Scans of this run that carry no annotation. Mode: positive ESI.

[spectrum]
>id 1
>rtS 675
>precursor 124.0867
|| Peak m/z || norm. int. ||
|| 124.0868 || 10000 ||
|| 122.0204 || 398 ||

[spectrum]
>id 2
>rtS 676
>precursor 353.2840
|| Peak m/z || norm. int. ||
|| 353.2836 || 10000 ||
|| 351.2853 || 394 ||
|| 335.1739 || 381 ||
|| 313.2882 || 630 ||
|| 295.2679 || 381 ||
|| 260.1367 || 315 ||
|| 228.1478 || 381 ||
|| 217.9494 || 328 ||
|| 129.0739 || 472 ||
|| 113.0578 || 315 ||

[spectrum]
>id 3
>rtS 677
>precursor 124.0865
|| Peak m/z || norm. int. ||
|| 124.0852 || 10000 ||
|| 119.0196 || 451 ||

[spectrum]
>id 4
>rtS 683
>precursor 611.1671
|| Peak m/z || norm. int. ||
|| 609.3398 || 5376 ||
|| 608.4021 || 3354 ||
|| 445.1217 || 5259 ||
|| 372.1000 || 3928 ||
|| 371.0964 || 7158 ||
|| 356.0748 || 4138 ||
|| 355.0701 || 10000 ||
|| 285.0084 || 3655 ||
|| 267.0034 || 2568 ||
|| 223.0640 || 2930 ||

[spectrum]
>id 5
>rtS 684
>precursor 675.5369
|| Peak m/z || norm. int. ||
|| 675.5327 || 5332 ||
|| 673.5040 || 2559 ||
|| 673.4242 || 333 ||
|| 672.5338 || 512 ||
|| 672.4899 || 465 ||
|| 641.4884 || 326 ||
|| 538.5221 || 659 ||
|| 324.2064 || 465 ||
|| 185.0727 || 581 ||
|| 184.0732 || 10000 ||

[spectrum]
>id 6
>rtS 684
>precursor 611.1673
|| Peak m/z || norm. int. ||
|| 609.4152 || 3025 ||
|| 609.3403 || 10000 ||
|| 372.1007 || 8242 ||
|| 371.1049 || 6050 ||
|| 356.0705 || 2634 ||
|| 355.0693 || 3901 ||
|| 225.0457 || 2634 ||
|| 223.0645 || 3269 ||
|| 175.1137 || 3074 ||
|| 140.0715 || 2732 ||

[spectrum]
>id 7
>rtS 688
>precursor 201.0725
|| Peak m/z || norm. int. ||
|| 201.0711 || 10000 ||
|| 176.9643 || 629 ||
|| 170.0918 || 536 ||
|| 159.9667 || 536 ||
|| 158.9789 || 536 ||
|| 157.9845 || 1025 ||
|| 141.9320 || 490 ||
|| 135.0016 || 606 ||
|| 132.9759 || 583 ||
|| 123.0754 || 583 ||

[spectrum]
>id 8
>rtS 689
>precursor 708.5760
|| Peak m/z || norm. int. ||
|| 705.5364 || 1428 ||
|| 691.5991 || 1749 ||
|| 656.5351 || 1232 ||
|| 655.5342 || 4224 ||
|| 638.5165 || 1145 ||
|| 637.5190 || 2439 ||
|| 373.2755 || 1158 ||
|| 356.2621 || 1010 ||
|| 355.2624 || 10000 ||
|| 184.0693 || 1897 ||

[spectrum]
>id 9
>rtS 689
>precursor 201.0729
|| Peak m/z || norm. int. ||
|| 201.0739 || 10000 ||
|| 178.9436 || 1208 ||
|| 177.9777 || 1287 ||
|| 159.9729 || 475 ||
|| 159.0347 || 416 ||
|| 158.0063 || 574 ||
|| 118.9396 || 416 ||
|| 115.9770 || 495 ||
|| 87.0301 || 376 ||
|| 82.9455 || 535 ||

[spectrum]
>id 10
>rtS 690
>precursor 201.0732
|| Peak m/z || norm. int. ||
|| 201.0714 || 10000 ||
|| 184.1512 || 755 ||
|| 177.9546 || 573 ||
|| 175.0511 || 625 ||
|| 159.9687 || 599 ||
|| 158.9601 || 755 ||
|| 155.9720 || 729 ||
|| 114.9763 || 599 ||
|| 111.0405 || 703 ||
|| 87.0303 || 729 ||

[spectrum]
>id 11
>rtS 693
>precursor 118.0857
|| Peak m/z || norm. int. ||
|| 118.0865 || 10000 ||
|| 76.9328 || 500 ||

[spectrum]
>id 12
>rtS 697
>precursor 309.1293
|| Peak m/z || norm. int. ||
|| 309.1288 || 10000 ||
|| 307.2594 || 1864 ||
|| 307.1082 || 654 ||
|| 296.0693 || 799 ||
|| 285.7932 || 629 ||
|| 274.0343 || 702 ||
|| 263.2195 || 702 ||
|| 163.0210 || 969 ||
|| 153.0896 || 872 ||
|| 81.0666 || 726 ||

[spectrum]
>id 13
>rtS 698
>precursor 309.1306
|| Peak m/z || norm. int. ||
|| 309.1294 || 10000 ||
|| 263.2231 || 1183 ||
|| 221.9251 || 769 ||
|| 219.2092 || 799 ||
|| 184.8900 || 858 ||
|| 175.0406 || 1272 ||
|| 171.0639 || 1095 ||
|| 132.9875 || 740 ||
|| 130.8956 || 887 ||
|| 76.0188 || 740 ||

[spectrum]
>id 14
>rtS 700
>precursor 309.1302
|| Peak m/z || norm. int. ||
|| 309.1298 || 10000 ||
|| 291.2115 || 1154 ||
|| 275.6933 || 1189 ||
|| 264.2375 || 1049 ||
|| 245.2348 || 1189 ||
|| 197.8857 || 1119 ||
|| 184.8875 || 1189 ||
|| 182.1644 || 1189 ||
|| 172.1527 || 1154 ||
|| 131.0671 || 1014 ||

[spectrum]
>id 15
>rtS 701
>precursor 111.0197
|| Peak m/z || norm. int. ||
|| 109.0196 || 10000 ||
|| 106.0154 || 7085 ||
|| 100.0120 || 9585 ||
|| 98.0067 || 5312 ||
|| 97.0112 || 2291 ||
|| 96.0099 || 5522 ||
|| 88.0037 || 7710 ||
|| 87.0088 || 4167 ||
|| 78.0013 || 2605 ||

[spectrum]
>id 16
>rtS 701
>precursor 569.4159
|| Peak m/z || norm. int. ||
|| 569.4155 || 10000 ||
|| 567.4053 || 1692 ||
|| 567.3679 || 1766 ||
|| 553.4495 || 1194 ||
|| 531.4378 || 1592 ||
|| 290.1707 || 1542 ||
|| 262.1503 || 1542 ||
|| 173.1310 || 1094 ||
|| 159.0425 || 995 ||
|| 133.1018 || 1020 ||

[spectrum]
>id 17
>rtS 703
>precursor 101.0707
|| Peak m/z || norm. int. ||
|| 101.0707 || 10000 ||
|| 90.5252 || 398 ||

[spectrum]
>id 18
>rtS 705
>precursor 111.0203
|| Peak m/z || norm. int. ||
|| 106.0104 || 3716 ||
|| 100.0135 || 6430 ||
|| 97.0094 || 8433 ||
|| 88.0063 || 9572 ||
|| 87.0025 || 10000 ||
|| 77.9988 || 4144 ||

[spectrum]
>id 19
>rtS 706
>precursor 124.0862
|| Peak m/z || norm. int. ||
|| 124.0858 || 10000 ||
|| 91.0294 || 349 ||

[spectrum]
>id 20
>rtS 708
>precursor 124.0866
|| Peak m/z || norm. int. ||
|| 124.0875 || 10000 ||
|| 95.0885 || 273 ||

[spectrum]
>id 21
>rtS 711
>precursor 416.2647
|| Peak m/z || norm. int. ||
|| 406.7550 || 2976 ||
|| 404.7572 || 6880 ||
|| 397.2462 || 5806 ||
|| 396.7764 || 1951 ||
|| 396.7453 || 2976 ||
|| 396.2523 || 4438 ||
|| 395.7457 || 10000 ||
|| 387.2641 || 1951 ||
|| 280.1548 || 1951 ||
|| 204.9858 || 2048 ||

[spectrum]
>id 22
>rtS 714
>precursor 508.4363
|| Peak m/z || norm. int. ||
|| 464.3795 || 2949 ||
|| 463.3770 || 10000 ||
|| 445.3621 || 1967 ||
|| 422.1024 || 583 ||
|| 417.3739 || 600 ||
|| 347.3291 || 883 ||
|| 299.2820 || 600 ||
|| 209.1575 || 700 ||
|| 139.0735 || 2517 ||
|| 80.9472 || 684 ||

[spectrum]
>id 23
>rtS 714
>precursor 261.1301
|| Peak m/z || norm. int. ||
|| 261.1312 || 10000 ||
|| 240.0109 || 352 ||
|| 220.8740 || 485 ||
|| 218.1368 || 352 ||
|| 217.1581 || 441 ||
|| 211.1204 || 396 ||
|| 203.1038 || 551 ||
|| 159.9953 || 661 ||
|| 134.0964 || 551 ||
|| 129.0373 || 507 ||

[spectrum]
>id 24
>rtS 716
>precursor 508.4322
|| Peak m/z || norm. int. ||
|| 505.4156 || 7953 ||
|| 505.3834 || 7953 ||
|| 464.3958 || 10000 ||
|| 463.3669 || 8409 ||
|| 417.3730 || 8638 ||
|| 382.0630 || 8181 ||
|| 369.1845 || 7497 ||
|| 239.1648 || 6819 ||
|| 137.0560 || 6591 ||
|| 109.0657 || 7953 ||

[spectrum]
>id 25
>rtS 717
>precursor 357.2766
|| Peak m/z || norm. int. ||
|| 357.2739 || 10000 ||
|| 355.2554 || 1350 ||
|| 302.7960 || 801 ||
|| 295.9612 || 928 ||
|| 283.1123 || 1603 ||
|| 220.0780 || 801 ||
|| 197.9503 || 1013 ||
|| 184.8869 || 970 ||
|| 169.9190 || 1013 ||
|| 161.0144 || 1434 ||

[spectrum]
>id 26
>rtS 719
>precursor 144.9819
|| Peak m/z || norm. int. ||
|| 144.9803 || 9043 ||
|| 135.9911 || 839 ||
|| 131.9596 || 3801 ||
|| 127.9784 || 629 ||
|| 122.9686 || 778 ||
|| 121.9666 || 10000 ||
|| 118.0667 || 898 ||
|| 104.0444 || 958 ||
|| 102.9582 || 1168 ||
|| 98.0603 || 748 ||

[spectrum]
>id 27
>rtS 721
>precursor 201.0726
|| Peak m/z || norm. int. ||
|| 201.0728 || 10000 ||
|| 196.9660 || 867 ||
|| 184.1023 || 423 ||
|| 177.9806 || 524 ||
|| 159.9644 || 323 ||
|| 158.9615 || 1613 ||
|| 141.9212 || 565 ||
|| 128.9637 || 746 ||
|| 120.0554 || 887 ||
|| 107.0878 || 565 ||

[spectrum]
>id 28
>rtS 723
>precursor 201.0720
|| Peak m/z || norm. int. ||
|| 201.0726 || 10000 ||
|| 186.1055 || 395 ||
|| 183.1521 || 375 ||
|| 181.9259 || 552 ||
|| 177.9560 || 513 ||
|| 174.1297 || 454 ||
|| 155.9692 || 434 ||
|| 132.9874 || 631 ||
|| 127.9704 || 671 ||
|| 118.9654 || 276 ||

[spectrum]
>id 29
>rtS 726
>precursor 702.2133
|| Peak m/z || norm. int. ||
|| 445.1224 || 4143 ||
|| 429.0877 || 5088 ||
|| 371.1018 || 8257 ||
|| 359.0291 || 3833 ||
|| 356.0671 || 4158 ||
|| 355.0696 || 10000 ||
|| 299.0612 || 5493 ||
|| 281.0492 || 4238 ||
|| 225.0425 || 3711 ||
|| 223.0633 || 5586 ||

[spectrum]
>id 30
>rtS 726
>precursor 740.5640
|| Peak m/z || norm. int. ||
|| 740.5665 || 10000 ||
|| 738.5457 || 296 ||
|| 738.5005 || 386 ||
|| 738.4620 || 310 ||
|| 737.5565 || 258 ||
|| 684.4994 || 258 ||
|| 624.3916 || 238 ||
|| 621.4567 || 282 ||
|| 597.4407 || 282 ||
|| 560.5018 || 291 ||

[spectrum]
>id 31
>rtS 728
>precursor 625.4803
|| Peak m/z || norm. int. ||
|| 625.4819 || 10000 ||
|| 623.4731 || 3643 ||
|| 623.4129 || 1991 ||
|| 622.4617 || 1573 ||
|| 607.4604 || 771 ||
|| 587.5052 || 741 ||
|| 371.1077 || 803 ||
|| 344.2279 || 926 ||
|| 281.0520 || 787 ||
|| 219.1293 || 864 ||

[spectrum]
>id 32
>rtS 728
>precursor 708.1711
|| Peak m/z || norm. int. ||
|| 708.1685 || 10000 ||
|| 373.0965 || 5768 ||
|| 358.0693 || 3871 ||
|| 357.0685 || 7005 ||
|| 355.0705 || 3515 ||
|| 301.0596 || 4838 ||
|| 300.0626 || 4512 ||
|| 299.0627 || 4175 ||
|| 225.0412 || 4023 ||
|| 224.0628 || 3579 ||

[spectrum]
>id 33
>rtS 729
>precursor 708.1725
|| Peak m/z || norm. int. ||
|| 708.1749 || 10000 ||
|| 448.1168 || 4382 ||
|| 374.0993 || 5662 ||
|| 373.1025 || 5447 ||
|| 372.1034 || 3785 ||
|| 371.1007 || 5080 ||
|| 358.0685 || 4651 ||
|| 357.0664 || 6927 ||
|| 356.0721 || 4924 ||
|| 301.0615 || 4738 ||

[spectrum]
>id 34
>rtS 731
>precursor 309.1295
|| Peak m/z || norm. int. ||
|| 309.1307 || 10000 ||
|| 307.2599 || 1305 ||
|| 294.0381 || 652 ||
|| 213.0918 || 776 ||
|| 187.1134 || 590 ||
|| 168.0408 || 931 ||
|| 160.1090 || 652 ||
|| 133.0853 || 776 ||
|| 129.0899 || 621 ||
|| 79.0554 || 621 ||

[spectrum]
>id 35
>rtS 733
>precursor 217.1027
|| Peak m/z || norm. int. ||
|| 217.1030 || 10000 ||
|| 158.0161 || 338 ||
|| 135.9281 || 1014 ||
|| 135.0923 || 1099 ||

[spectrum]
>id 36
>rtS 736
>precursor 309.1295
|| Peak m/z || norm. int. ||
|| 309.1285 || 10000 ||
|| 307.2634 || 1365 ||
|| 307.2256 || 742 ||
|| 243.2110 || 801 ||
|| 190.0857 || 682 ||
|| 185.1338 || 653 ||
|| 159.1186 || 742 ||
|| 157.1244 || 950 ||
|| 128.9565 || 1157 ||
|| 90.9776 || 742 ||

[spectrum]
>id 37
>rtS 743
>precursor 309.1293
|| Peak m/z || norm. int. ||
|| 309.1280 || 10000 ||
|| 307.2066 || 1096 ||
|| 252.8315 || 1060 ||
|| 205.1585 || 1484 ||
|| 184.8932 || 989 ||
|| 179.0913 || 1661 ||
|| 173.1281 || 989 ||
|| 135.1169 || 1060 ||
|| 95.0490 || 954 ||
|| 80.9464 || 1025 ||

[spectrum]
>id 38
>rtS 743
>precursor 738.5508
|| Peak m/z || norm. int. ||
|| 738.5498 || 10000 ||
|| 736.5078 || 588 ||
|| 735.8359 || 448 ||
|| 735.5309 || 466 ||
|| 735.4838 || 877 ||
|| 679.4818 || 420 ||
|| 626.4261 || 504 ||
|| 581.4601 || 597 ||
|| 558.4852 || 821 ||
|| 184.0704 || 597 ||

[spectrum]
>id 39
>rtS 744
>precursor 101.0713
|| Peak m/z || norm. int. ||
|| 101.0712 || 10000 ||
|| 98.0073 || 347 ||

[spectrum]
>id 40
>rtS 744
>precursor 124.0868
|| Peak m/z || norm. int. ||
|| 124.0867 || 10000 ||
|| 121.9627 || 564 ||

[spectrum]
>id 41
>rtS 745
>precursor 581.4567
|| Peak m/z || norm. int. ||
|| 581.4534 || 10000 ||
|| 579.6697 || 946 ||
|| 579.5096 || 636 ||
|| 579.4526 || 815 ||
|| 578.4669 || 848 ||
|| 324.2088 || 652 ||
|| 302.2190 || 1142 ||
|| 300.2965 || 571 ||
|| 189.1663 || 652 ||
|| 147.1155 || 750 ||

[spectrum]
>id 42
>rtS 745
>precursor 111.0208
|| Peak m/z || norm. int. ||
|| 100.0162 || 10000 ||
|| 97.0099 || 5524 ||

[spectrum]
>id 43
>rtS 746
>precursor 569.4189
|| Peak m/z || norm. int. ||
|| 569.4188 || 10000 ||
|| 567.4077 || 418 ||
|| 567.2859 || 375 ||
|| 566.4877 || 364 ||
|| 397.2215 || 375 ||
|| 326.2115 || 343 ||
|| 290.1819 || 536 ||
|| 251.2093 || 343 ||
|| 219.1450 || 343 ||
|| 150.1380 || 354 ||

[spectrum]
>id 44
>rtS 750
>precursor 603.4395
|| Peak m/z || norm. int. ||
|| 603.4363 || 10000 ||
|| 601.4806 || 2184 ||
|| 600.4629 || 1849 ||
|| 587.4940 || 1969 ||
|| 585.4967 || 1384 ||
|| 583.4835 || 620 ||
|| 403.3301 || 680 ||
|| 324.2053 || 2900 ||
|| 279.2290 || 800 ||
|| 149.1313 || 620 ||

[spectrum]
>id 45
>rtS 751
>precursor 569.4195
|| Peak m/z || norm. int. ||
|| 569.4189 || 10000 ||
|| 439.3599 || 386 ||
|| 324.2260 || 433 ||
|| 291.2067 || 386 ||
|| 290.1839 || 854 ||
|| 253.2076 || 374 ||
|| 252.2673 || 550 ||
|| 208.1020 || 433 ||
|| 191.1020 || 444 ||
|| 181.0852 || 386 ||

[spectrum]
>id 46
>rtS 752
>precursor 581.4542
|| Peak m/z || norm. int. ||
|| 581.4523 || 10000 ||
|| 578.4656 || 1025 ||
|| 578.4231 || 1160 ||
|| 543.4947 || 793 ||
|| 527.3772 || 967 ||
|| 306.1313 || 851 ||
|| 302.2225 || 1083 ||
|| 281.2561 || 1025 ||
|| 263.2340 || 754 ||
|| 107.0860 || 754 ||

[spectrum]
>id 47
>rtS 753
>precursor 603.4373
|| Peak m/z || norm. int. ||
|| 603.4371 || 10000 ||
|| 601.4829 || 2086 ||
|| 587.5001 || 1060 ||
|| 585.4791 || 1276 ||
|| 489.3864 || 865 ||
|| 471.3858 || 1005 ||
|| 324.2053 || 1979 ||
|| 307.2593 || 2378 ||
|| 277.2134 || 995 ||
|| 191.1427 || 768 ||

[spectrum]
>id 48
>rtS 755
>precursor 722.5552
|| Peak m/z || norm. int. ||
|| 722.5551 || 10000 ||
|| 720.5850 || 323 ||
|| 719.5688 || 701 ||
|| 603.4522 || 331 ||
|| 586.4910 || 267 ||
|| 581.4420 || 271 ||
|| 362.2509 || 555 ||
|| 361.2703 || 611 ||
|| 279.2436 || 349 ||
|| 184.0740 || 2073 ||

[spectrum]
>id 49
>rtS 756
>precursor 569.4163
|| Peak m/z || norm. int. ||
|| 569.4163 || 10000 ||
|| 567.5008 || 424 ||
|| 567.3280 || 460 ||
|| 567.2624 || 472 ||
|| 531.4532 || 484 ||
|| 399.3486 || 424 ||
|| 316.2877 || 521 ||
|| 295.2183 || 399 ||
|| 251.2133 || 484 ||
|| 175.1062 || 581 ||

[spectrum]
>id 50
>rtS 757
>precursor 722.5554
|| Peak m/z || norm. int. ||
|| 722.5566 || 10000 ||
|| 720.5701 || 755 ||
|| 719.5521 || 911 ||
|| 603.4343 || 1031 ||
|| 585.4856 || 726 ||
|| 581.4626 || 605 ||
|| 557.5386 || 1003 ||
|| 539.5262 || 1113 ||
|| 538.5133 || 726 ||
|| 184.0724 || 2444 ||

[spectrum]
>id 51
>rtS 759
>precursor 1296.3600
|| Peak m/z || norm. int. ||
|| 1296.3558 || 2942 ||
|| 445.1152 || 2715 ||
|| 429.0874 || 4646 ||
|| 372.0997 || 3059 ||
|| 371.0990 || 8428 ||
|| 359.0267 || 4722 ||
|| 356.0713 || 2705 ||
|| 355.0673 || 10000 ||
|| 299.0599 || 4429 ||
|| 285.0065 || 4580 ||

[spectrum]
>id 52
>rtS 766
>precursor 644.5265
|| Peak m/z || norm. int. ||
|| 642.4729 || 5597 ||
|| 641.5018 || 5597 ||
|| 627.5050 || 2105 ||
|| 609.4968 || 2296 ||
|| 606.4609 || 2535 ||
|| 605.4628 || 10000 ||
|| 593.5265 || 2535 ||
|| 333.2889 || 3206 ||
|| 264.2693 || 2775 ||
|| 123.1174 || 2392 ||

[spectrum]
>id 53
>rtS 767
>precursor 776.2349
|| Peak m/z || norm. int. ||
|| 445.1191 || 3816 ||
|| 429.0873 || 3416 ||
|| 371.1014 || 10000 ||
|| 359.0327 || 2749 ||
|| 355.0681 || 8584 ||
|| 299.0607 || 7388 ||
|| 285.0088 || 2791 ||
|| 225.0440 || 3750 ||
|| 223.0653 || 3428 ||
|| 184.0729 || 6670 ||

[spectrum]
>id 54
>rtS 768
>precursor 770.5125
|| Peak m/z || norm. int. ||
|| 770.5116 || 10000 ||
|| 768.5499 || 2362 ||
|| 728.4750 || 2195 ||
|| 727.4621 || 3167 ||
|| 627.5428 || 2010 ||
|| 355.0763 || 2328 ||
|| 299.0604 || 4272 ||
|| 285.0107 || 2612 ||
|| 225.0419 || 1440 ||
|| 164.0070 || 1423 ||

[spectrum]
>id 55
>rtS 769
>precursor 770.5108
|| Peak m/z || norm. int. ||
|| 770.5090 || 6152 ||
|| 359.0301 || 5630 ||
|| 355.0680 || 8701 ||
|| 299.0606 || 9873 ||
|| 285.0089 || 10000 ||
|| 281.0497 || 8389 ||
|| 266.9997 || 3557 ||
|| 225.0423 || 6611 ||
|| 223.0610 || 4729 ||
|| 207.0303 || 4519 ||

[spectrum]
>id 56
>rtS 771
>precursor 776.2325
|| Peak m/z || norm. int. ||
|| 445.1198 || 3325 ||
|| 372.0994 || 3010 ||
|| 371.0994 || 10000 ||
|| 359.0286 || 3689 ||
|| 356.0688 || 2500 ||
|| 355.0693 || 7129 ||
|| 299.0607 || 5781 ||
|| 285.0090 || 3054 ||
|| 225.0428 || 2578 ||
|| 223.0610 || 4294 ||

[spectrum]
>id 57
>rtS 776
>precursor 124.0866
|| Peak m/z || norm. int. ||
|| 124.1531 || 179 ||
|| 124.0863 || 10000 ||
|| 124.0382 || 1949 ||
|| 123.9608 || 224 ||
|| 123.0921 || 1261 ||
|| 123.0529 || 1530 ||

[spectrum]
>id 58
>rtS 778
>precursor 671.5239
|| Peak m/z || norm. int. ||
|| 671.5203 || 10000 ||
|| 669.5040 || 2788 ||
|| 669.4509 || 547 ||
|| 668.5521 || 424 ||
|| 668.4802 || 392 ||
|| 346.2382 || 651 ||
|| 199.0229 || 341 ||
|| 193.1953 || 341 ||
|| 184.0741 || 454 ||
|| 179.0994 || 547 ||

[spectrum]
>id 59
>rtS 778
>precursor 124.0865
|| Peak m/z || norm. int. ||
|| 124.0865 || 10000 ||
|| 84.0443 || 341 ||

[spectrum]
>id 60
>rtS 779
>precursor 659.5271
|| Peak m/z || norm. int. ||
|| 659.5242 || 10000 ||
|| 657.5137 || 1644 ||
|| 656.4738 || 1548 ||
|| 642.5140 || 774 ||
|| 641.5179 || 919 ||
|| 617.3881 || 629 ||
|| 567.4983 || 471 ||
|| 293.2932 || 677 ||
|| 164.0059 || 641 ||
|| 109.0960 || 617 ||

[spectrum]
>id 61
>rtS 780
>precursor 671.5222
|| Peak m/z || norm. int. ||
|| 671.5174 || 10000 ||
|| 669.5125 || 2496 ||
|| 669.4261 || 732 ||
|| 668.4832 || 1231 ||
|| 630.2869 || 665 ||
|| 514.3770 || 699 ||
|| 501.4754 || 865 ||
|| 329.2401 || 632 ||
|| 263.1584 || 765 ||
|| 232.1491 || 649 ||

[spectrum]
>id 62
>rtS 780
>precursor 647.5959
|| Peak m/z || norm. int. ||
|| 645.5076 || 6074 ||
|| 644.5129 || 1152 ||
|| 644.4802 || 848 ||
|| 628.5026 || 440 ||
|| 605.4457 || 576 ||
|| 344.2284 || 524 ||
|| 336.2923 || 2754 ||
|| 335.2892 || 10000 ||
|| 307.2668 || 482 ||
|| 109.1027 || 461 ||

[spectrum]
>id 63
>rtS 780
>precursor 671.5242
|| Peak m/z || norm. int. ||
|| 671.5234 || 10000 ||
|| 669.5146 || 6143 ||
|| 669.4177 || 943 ||
|| 668.5170 || 1186 ||
|| 668.4286 || 557 ||
|| 637.5271 || 543 ||
|| 481.4068 || 529 ||
|| 364.2599 || 743 ||
|| 147.1195 || 529 ||
|| 111.1120 || 586 ||

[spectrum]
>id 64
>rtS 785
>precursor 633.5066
|| Peak m/z || norm. int. ||
|| 633.5052 || 6489 ||
|| 631.5245 || 4629 ||
|| 631.4559 || 3826 ||
|| 630.5105 || 10000 ||
|| 630.4543 || 1967 ||
|| 612.5067 || 1226 ||
|| 527.4835 || 2473 ||
|| 285.2374 || 1692 ||
|| 271.2248 || 2008 ||
|| 161.1376 || 1332 ||

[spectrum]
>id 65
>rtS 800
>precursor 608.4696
|| Peak m/z || norm. int. ||
|| 608.4710 || 10000 ||
|| 606.5179 || 1939 ||
|| 606.4443 || 1612 ||
|| 605.5044 || 1667 ||
|| 590.5334 || 3714 ||
|| 589.5225 || 3797 ||
|| 588.5059 || 1802 ||
|| 573.5309 || 1557 ||
|| 419.3820 || 1557 ||
|| 263.2314 || 1557 ||

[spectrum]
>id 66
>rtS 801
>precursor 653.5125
|| Peak m/z || norm. int. ||
|| 653.5133 || 10000 ||
|| 651.4932 || 1372 ||
|| 650.4665 || 740 ||
|| 619.3952 || 453 ||
|| 615.5230 || 549 ||
|| 587.4701 || 465 ||
|| 358.2328 || 537 ||
|| 326.2608 || 632 ||
|| 259.2046 || 477 ||
|| 223.1583 || 477 ||

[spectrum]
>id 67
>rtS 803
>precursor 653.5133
|| Peak m/z || norm. int. ||
|| 653.5147 || 10000 ||
|| 651.5004 || 5210 ||
|| 635.5203 || 1004 ||
|| 615.5334 || 1023 ||
|| 545.4926 || 1506 ||
|| 346.2464 || 2374 ||
|| 279.2307 || 1004 ||
|| 263.2408 || 965 ||
|| 249.2295 || 1004 ||
|| 189.1241 || 1100 ||

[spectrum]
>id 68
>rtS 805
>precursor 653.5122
|| Peak m/z || norm. int. ||
|| 653.5121 || 10000 ||
|| 651.4952 || 6226 ||
|| 650.4728 || 578 ||
|| 616.5327 || 499 ||
|| 615.5414 || 578 ||
|| 587.4470 || 692 ||
|| 347.2515 || 595 ||
|| 346.2390 || 560 ||
|| 311.2790 || 420 ||
|| 279.2278 || 1077 ||

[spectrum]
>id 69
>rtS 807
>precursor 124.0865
|| Peak m/z || norm. int. ||
|| 124.0861 || 10000 ||
|| 124.0385 || 1460 ||
|| 123.9621 || 149 ||
|| 123.0905 || 3267 ||
|| 123.0528 || 1797 ||
|| 122.9925 || 169 ||

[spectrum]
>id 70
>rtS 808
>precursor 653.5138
|| Peak m/z || norm. int. ||
|| 653.5151 || 10000 ||
|| 651.4996 || 6475 ||
|| 650.4788 || 347 ||
|| 617.5040 || 347 ||
|| 615.5756 || 366 ||
|| 545.4789 || 356 ||
|| 405.3757 || 384 ||
|| 346.2473 || 1350 ||
|| 331.2647 || 366 ||
|| 137.1335 || 478 ||

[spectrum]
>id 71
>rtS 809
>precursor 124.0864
|| Peak m/z || norm. int. ||
|| 124.0864 || 10000 ||
|| 80.0500 || 196 ||

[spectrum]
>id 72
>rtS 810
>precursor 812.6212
|| Peak m/z || norm. int. ||
|| 812.6189 || 10000 ||
|| 809.6378 || 370 ||
|| 654.6071 || 1158 ||
|| 636.5900 || 616 ||
|| 618.5852 || 378 ||
|| 608.4762 || 362 ||
|| 300.2897 || 435 ||
|| 282.2745 || 468 ||
|| 184.0705 || 805 ||
|| 177.1661 || 353 ||

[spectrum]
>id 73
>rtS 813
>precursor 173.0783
|| Peak m/z || norm. int. ||
|| 173.0796 || 10000 ||
|| 130.0627 || 443 ||

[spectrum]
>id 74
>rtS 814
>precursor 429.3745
|| Peak m/z || norm. int. ||
|| 429.3771 || 6372 ||
|| 427.2791 || 1813 ||
|| 398.2933 || 880 ||
|| 261.1876 || 1414 ||
|| 233.1563 || 800 ||
|| 203.1065 || 1067 ||
|| 191.1106 || 1360 ||
|| 165.0921 || 10000 ||
|| 124.0838 || 853 ||
|| 81.0686 || 987 ||

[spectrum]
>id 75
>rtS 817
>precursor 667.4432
|| Peak m/z || norm. int. ||
|| 651.5222 || 708 ||
|| 633.4629 || 681 ||
|| 632.4700 || 2859 ||
|| 631.4656 || 10000 ||
|| 609.4902 || 989 ||
|| 324.2053 || 2106 ||
|| 307.2626 || 781 ||
|| 267.1321 || 880 ||
|| 121.0114 || 490 ||
|| 80.9472 || 989 ||

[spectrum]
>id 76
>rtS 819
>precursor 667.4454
|| Peak m/z || norm. int. ||
|| 665.5229 || 536 ||
|| 633.4763 || 753 ||
|| 632.4719 || 4211 ||
|| 631.4683 || 10000 ||
|| 610.5098 || 485 ||
|| 609.4933 || 423 ||
|| 325.1951 || 671 ||
|| 324.2030 || 2786 ||
|| 267.1383 || 764 ||
|| 153.0185 || 475 ||

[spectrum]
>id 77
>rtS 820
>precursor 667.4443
|| Peak m/z || norm. int. ||
|| 665.4980 || 447 ||
|| 633.4817 || 936 ||
|| 632.4731 || 3970 ||
|| 631.4700 || 10000 ||
|| 610.4852 || 558 ||
|| 609.4947 || 859 ||
|| 325.2062 || 455 ||
|| 324.2010 || 1417 ||
|| 267.1325 || 1151 ||
|| 80.9488 || 438 ||

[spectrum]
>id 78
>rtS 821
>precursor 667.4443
|| Peak m/z || norm. int. ||
|| 665.4883 || 431 ||
|| 632.4665 || 3560 ||
|| 631.4681 || 10000 ||
|| 326.2175 || 461 ||
|| 325.2067 || 468 ||
|| 324.2024 || 1089 ||
|| 307.2610 || 482 ||
|| 267.1283 || 1514 ||
|| 82.9468 || 373 ||
|| 80.9491 || 468 ||

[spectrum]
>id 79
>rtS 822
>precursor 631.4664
|| Peak m/z || norm. int. ||
|| 631.4683 || 10000 ||
|| 629.5110 || 2502 ||
|| 629.4405 || 320 ||
|| 628.7583 || 433 ||
|| 628.4968 || 704 ||
|| 325.2017 || 374 ||
|| 324.2045 || 2468 ||
|| 307.2624 || 527 ||
|| 267.1317 || 1783 ||
|| 223.0616 || 320 ||

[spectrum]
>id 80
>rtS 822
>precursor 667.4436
|| Peak m/z || norm. int. ||
|| 633.4706 || 654 ||
|| 632.5554 || 403 ||
|| 632.4662 || 3113 ||
|| 631.4670 || 10000 ||
|| 630.4632 || 529 ||
|| 325.2086 || 1384 ||
|| 324.2028 || 1921 ||
|| 267.1315 || 1149 ||
|| 213.0847 || 445 ||
|| 80.9465 || 638 ||

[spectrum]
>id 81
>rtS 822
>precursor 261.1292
|| Peak m/z || norm. int. ||
|| 261.1277 || 10000 ||
|| 243.8821 || 543 ||
|| 232.1567 || 930 ||
|| 231.8965 || 620 ||
|| 213.1252 || 814 ||
|| 192.0178 || 775 ||

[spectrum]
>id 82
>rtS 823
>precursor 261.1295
|| Peak m/z || norm. int. ||
|| 261.1294 || 10000 ||
|| 245.1479 || 693 ||
|| 244.1439 || 839 ||
|| 220.8638 || 547 ||
|| 206.1293 || 657 ||
|| 194.0087 || 475 ||
|| 163.1120 || 438 ||

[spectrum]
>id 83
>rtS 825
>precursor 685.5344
|| Peak m/z || norm. int. ||
|| 685.5378 || 10000 ||
|| 683.5160 || 1740 ||
|| 682.5357 || 504 ||
|| 682.4797 || 504 ||
|| 665.5669 || 385 ||
|| 629.4030 || 375 ||
|| 573.5193 || 623 ||
|| 308.2749 || 430 ||
|| 265.2525 || 577 ||
|| 101.0718 || 1300 ||

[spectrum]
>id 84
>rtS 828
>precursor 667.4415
|| Peak m/z || norm. int. ||
|| 665.5331 || 3916 ||
|| 633.4834 || 576 ||
|| 632.4779 || 4324 ||
|| 631.5269 || 477 ||
|| 631.4682 || 10000 ||
|| 356.3897 || 537 ||
|| 325.2313 || 775 ||
|| 324.1963 || 805 ||
|| 267.1281 || 587 ||
|| 80.9477 || 865 ||

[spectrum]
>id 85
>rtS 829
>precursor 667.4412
|| Peak m/z || norm. int. ||
|| 665.5347 || 4866 ||
|| 633.4697 || 1498 ||
|| 632.4698 || 3142 ||
|| 631.4673 || 10000 ||
|| 609.4894 || 597 ||
|| 556.3345 || 507 ||
|| 526.4589 || 507 ||
|| 324.2026 || 1621 ||
|| 308.2818 || 597 ||
|| 267.1323 || 878 ||

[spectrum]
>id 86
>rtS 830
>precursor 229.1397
|| Peak m/z || norm. int. ||
|| 229.1387 || 10000 ||
|| 211.1226 || 899 ||
|| 167.0714 || 1011 ||
|| 149.0694 || 1011 ||
|| 133.9746 || 861 ||
|| 115.9605 || 824 ||

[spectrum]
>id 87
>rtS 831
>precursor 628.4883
|| Peak m/z || norm. int. ||
|| 628.4953 || 1448 ||
|| 626.3903 || 839 ||
|| 625.4745 || 955 ||
|| 625.3984 || 1013 ||
|| 589.4504 || 999 ||
|| 561.5010 || 2837 ||
|| 560.4991 || 10000 ||
|| 324.2058 || 1433 ||
|| 267.1290 || 1461 ||
|| 177.9789 || 680 ||

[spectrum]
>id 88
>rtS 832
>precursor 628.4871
|| Peak m/z || norm. int. ||
|| 625.5083 || 695 ||
|| 590.4657 || 568 ||
|| 589.4664 || 1020 ||
|| 561.4970 || 1842 ||
|| 560.5015 || 10000 ||
|| 445.1094 || 498 ||
|| 431.3924 || 510 ||
|| 359.0334 || 475 ||
|| 324.2033 || 788 ||
|| 267.1342 || 533 ||

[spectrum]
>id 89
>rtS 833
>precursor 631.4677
|| Peak m/z || norm. int. ||
|| 631.4625 || 10000 ||
|| 629.5138 || 3413 ||
|| 629.4440 || 1022 ||
|| 628.4955 || 1049 ||
|| 562.5043 || 664 ||
|| 561.5029 || 2617 ||
|| 560.4994 || 8379 ||
|| 324.1994 || 3267 ||
|| 281.1432 || 717 ||
|| 267.1314 || 1807 ||

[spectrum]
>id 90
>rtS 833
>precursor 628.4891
|| Peak m/z || norm. int. ||
|| 626.4850 || 1259 ||
|| 613.5291 || 927 ||
|| 590.4514 || 1545 ||
|| 589.4581 || 2759 ||
|| 561.5078 || 5122 ||
|| 560.5006 || 10000 ||
|| 324.2068 || 4041 ||
|| 281.1473 || 839 ||
|| 267.1316 || 3289 ||
|| 111.1124 || 817 ||

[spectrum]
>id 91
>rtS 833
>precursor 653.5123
|| Peak m/z || norm. int. ||
|| 653.5103 || 10000 ||
|| 651.4913 || 663 ||
|| 615.5371 || 688 ||
|| 348.2657 || 225 ||
|| 347.2525 || 279 ||
|| 346.2428 || 792 ||
|| 308.2614 || 570 ||
|| 307.2628 || 1187 ||
|| 247.1650 || 651 ||
|| 233.1506 || 347 ||

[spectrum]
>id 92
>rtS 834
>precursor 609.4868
|| Peak m/z || norm. int. ||
|| 609.4854 || 10000 ||
|| 607.4660 || 643 ||
|| 572.5081 || 643 ||
|| 511.4178 || 436 ||
|| 353.3068 || 371 ||
|| 330.2505 || 1298 ||
|| 263.2388 || 523 ||
|| 263.1615 || 698 ||
|| 176.1173 || 349 ||
|| 159.1153 || 731 ||

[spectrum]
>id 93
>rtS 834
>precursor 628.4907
|| Peak m/z || norm. int. ||
|| 628.4994 || 3525 ||
|| 625.3794 || 3128 ||
|| 589.4554 || 3922 ||
|| 562.5115 || 2115 ||
|| 561.5138 || 4670 ||
|| 560.4987 || 7795 ||
|| 324.1983 || 10000 ||
|| 268.1400 || 2158 ||
|| 267.1347 || 4362 ||
|| 266.9945 || 2379 ||

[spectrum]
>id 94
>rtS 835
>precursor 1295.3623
|| Peak m/z || norm. int. ||
|| 1295.3605 || 2166 ||
|| 445.1188 || 3560 ||
|| 429.0879 || 3594 ||
|| 371.1008 || 7061 ||
|| 359.0271 || 3462 ||
|| 357.0672 || 2166 ||
|| 356.0696 || 3740 ||
|| 355.0692 || 10000 ||
|| 299.0599 || 3752 ||
|| 285.0083 || 2087 ||

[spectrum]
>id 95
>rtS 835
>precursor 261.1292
|| Peak m/z || norm. int. ||
|| 261.1313 || 10000 ||
|| 189.0917 || 641 ||
|| 179.1072 || 641 ||

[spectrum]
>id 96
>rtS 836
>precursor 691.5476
|| Peak m/z || norm. int. ||
|| 691.5535 || 10000 ||
|| 689.4272 || 1213 ||
|| 688.5554 || 1680 ||
|| 658.4921 || 600 ||
|| 632.4739 || 826 ||
|| 631.4677 || 1213 ||
|| 324.2052 || 707 ||
|| 267.1367 || 773 ||
|| 137.0542 || 533 ||
|| 101.0688 || 573 ||

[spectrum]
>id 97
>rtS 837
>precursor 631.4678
|| Peak m/z || norm. int. ||
|| 631.4672 || 10000 ||
|| 629.5130 || 5063 ||
|| 628.5013 || 2571 ||
|| 613.5312 || 557 ||
|| 517.4271 || 521 ||
|| 371.1031 || 1078 ||
|| 324.2037 || 848 ||
|| 307.2606 || 627 ||
|| 279.2319 || 583 ||
|| 223.0632 || 592 ||

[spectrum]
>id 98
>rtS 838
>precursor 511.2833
|| Peak m/z || norm. int. ||
|| 511.2899 || 2271 ||
|| 508.5767 || 714 ||
|| 283.1776 || 663 ||
|| 223.0510 || 561 ||
|| 144.9352 || 1199 ||
|| 144.9159 || 765 ||
|| 142.9377 || 10000 ||
|| 139.0723 || 893 ||
|| 113.1352 || 638 ||
|| 89.0588 || 638 ||

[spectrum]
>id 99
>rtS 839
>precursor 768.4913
|| Peak m/z || norm. int. ||
|| 768.4919 || 10000 ||
|| 730.4795 || 975 ||
|| 729.4887 || 4180 ||
|| 631.4973 || 2350 ||
|| 609.4868 || 1121 ||
|| 463.2265 || 1803 ||
|| 184.0726 || 1815 ||
|| 167.9770 || 1536 ||
|| 164.0078 || 4072 ||
|| 120.9664 || 2042 ||

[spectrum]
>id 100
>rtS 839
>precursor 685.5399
|| Peak m/z || norm. int. ||
|| 685.5379 || 10000 ||
|| 683.5300 || 1243 ||
|| 683.4218 || 497 ||
|| 682.5410 || 707 ||
|| 669.9280 || 354 ||
|| 631.4910 || 277 ||
|| 469.3358 || 287 ||
|| 335.1744 || 277 ||
|| 326.3506 || 316 ||
|| 177.1641 || 344 ||

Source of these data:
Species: Mus musculus
Mass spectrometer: maXis
Study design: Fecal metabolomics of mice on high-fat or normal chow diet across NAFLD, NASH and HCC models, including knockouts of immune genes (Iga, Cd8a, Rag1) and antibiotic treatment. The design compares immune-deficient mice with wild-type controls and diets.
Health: NASH, obesity
Genotype: wild type
Material: feces
Treatment: high-fat diet
Method: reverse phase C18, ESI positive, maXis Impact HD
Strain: C57Bl/6
Time: 6 months
Extract: ethanol-water (9:1)
Antibiotics: none
Study: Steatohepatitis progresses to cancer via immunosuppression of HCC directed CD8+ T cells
